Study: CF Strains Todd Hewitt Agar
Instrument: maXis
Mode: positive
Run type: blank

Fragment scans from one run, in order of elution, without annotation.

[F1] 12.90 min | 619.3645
619.361 = 1.00, 617.623 = 0.12, 617.463 = 0.18, 616.590 = 0.10, 616.494 = 0.10, 575.377 = 0.13, 574.376 = 0.11, 561.354 = 0.12, 554.554 = 0.11, 538.391 = 0.14, 534.639 = 0.10, 516.321 = 0.12, 515.319 = 0.10, 384.284 = 0.10, 329.018 = 0.12, 296.249 = 0.11, 286.026 = 0.10, 200.949 = 0.10, 183.065 = 0.12, 167.067 = 0.10, 158.965 = 0.12, 89.058 = 0.14

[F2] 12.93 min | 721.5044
687.470 = 0.05, 685.515 = 0.06, 685.433 = 1.00, 664.469 = 0.12, 663.451 = 0.15, 608.385 = 0.07, 607.495 = 0.06, 607.382 = 0.11, 579.194 = 0.06, 569.456 = 0.05, 552.326 = 0.16, 551.322 = 0.18, 537.392 = 0.12, 510.983 = 0.05, 495.311 = 0.07, 495.275 = 0.15, 439.218 = 0.06, 291.234 = 0.06, 247.199 = 0.06, 226.952 = 0.05, 185.134 = 0.06, 115.077 = 0.05

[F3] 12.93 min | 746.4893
744.801 = 0.14, 685.432 = 0.30, 664.457 = 0.35, 663.533 = 0.14, 663.455 = 0.67, 608.397 = 0.32, 607.391 = 1.00, 567.892 = 0.13, 553.336 = 0.12, 552.324 = 0.18, 551.416 = 0.13, 551.332 = 0.48, 538.397 = 0.12, 537.398 = 0.19, 497.267 = 0.14, 496.267 = 0.18, 495.270 = 0.25, 477.940 = 0.12, 233.170 = 0.18, 109.020 = 0.14, 87.045 = 0.12, 86.095 = 0.12

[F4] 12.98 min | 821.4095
768.275 = 0.05, 688.801 = 0.04, 687.438 = 0.12, 686.575 = 0.04, 686.440 = 0.44, 685.526 = 0.07, 685.435 = 1.00, 683.521 = 0.04, 679.468 = 0.04, 671.248 = 0.04, 662.844 = 0.04, 487.361 = 0.04, 261.162 = 0.05, 164.115 = 0.04, 162.127 = 0.04, 158.193 = 0.04, 158.154 = 0.06, 158.116 = 0.05, 156.100 = 0.04, 155.122 = 0.04, 139.109 = 0.04, 139.083 = 0.04

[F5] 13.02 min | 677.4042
677.405 = 0.10, 664.453 = 0.15, 663.569 = 0.02, 663.451 = 0.52, 608.392 = 0.21, 607.467 = 0.03, 607.389 = 0.80, 552.331 = 0.25, 552.047 = 0.02, 551.465 = 0.04, 551.325 = 1.00, 498.796 = 0.02, 497.263 = 0.03, 496.266 = 0.16, 495.355 = 0.04, 495.262 = 0.54, 440.207 = 0.03, 439.203 = 0.09, 432.234 = 0.02, 419.154 = 0.02, 300.107 = 0.02, 241.159 = 0.02

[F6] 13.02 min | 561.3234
561.321 = 1.00, 559.505 = 0.15, 559.377 = 0.34, 559.122 = 0.09, 558.366 = 0.06, 557.868 = 0.19, 542.477 = 0.11, 536.357 = 0.10, 526.529 = 0.07, 519.356 = 0.07, 516.361 = 0.13, 516.316 = 0.12, 515.325 = 0.15, 474.282 = 0.08, 469.321 = 0.06, 457.280 = 0.09, 367.195 = 0.09, 256.909 = 0.14, 210.125 = 0.14

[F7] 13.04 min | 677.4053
677.407 = 0.18, 675.443 = 0.03, 664.456 = 0.14, 663.452 = 0.48, 608.394 = 0.24, 607.390 = 0.97, 606.311 = 0.03, 592.174 = 0.02, 552.333 = 0.19, 551.407 = 0.03, 551.328 = 1.00, 538.400 = 0.02, 513.272 = 0.02, 496.268 = 0.17, 495.266 = 0.59, 440.212 = 0.06, 439.203 = 0.11, 402.316 = 0.03, 383.149 = 0.03, 367.051 = 0.02, 363.171 = 0.03, 360.205 = 0.02

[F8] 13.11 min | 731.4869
705.458 = 0.02, 704.449 = 0.02, 689.445 = 0.05, 688.445 = 0.20, 687.440 = 0.77, 686.541 = 0.03, 686.439 = 1.00, 686.283 = 0.02, 685.493 = 0.02, 685.438 = 0.08, 607.397 = 0.03, 551.315 = 0.03, 226.953 = 0.03

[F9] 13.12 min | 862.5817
688.440 = 0.16, 686.434 = 0.28, 685.429 = 0.24, 662.920 = 0.18, 420.874 = 0.13, 380.254 = 0.15, 342.208 = 0.15, 269.976 = 0.14, 240.965 = 0.12, 226.957 = 0.18, 205.042 = 0.25, 202.183 = 0.14, 201.141 = 0.12, 200.234 = 0.19, 200.164 = 0.37, 199.169 = 0.13, 199.129 = 1.00, 198.135 = 0.14, 197.069 = 0.22, 196.195 = 0.14, 170.980 = 0.12, 107.970 = 0.13
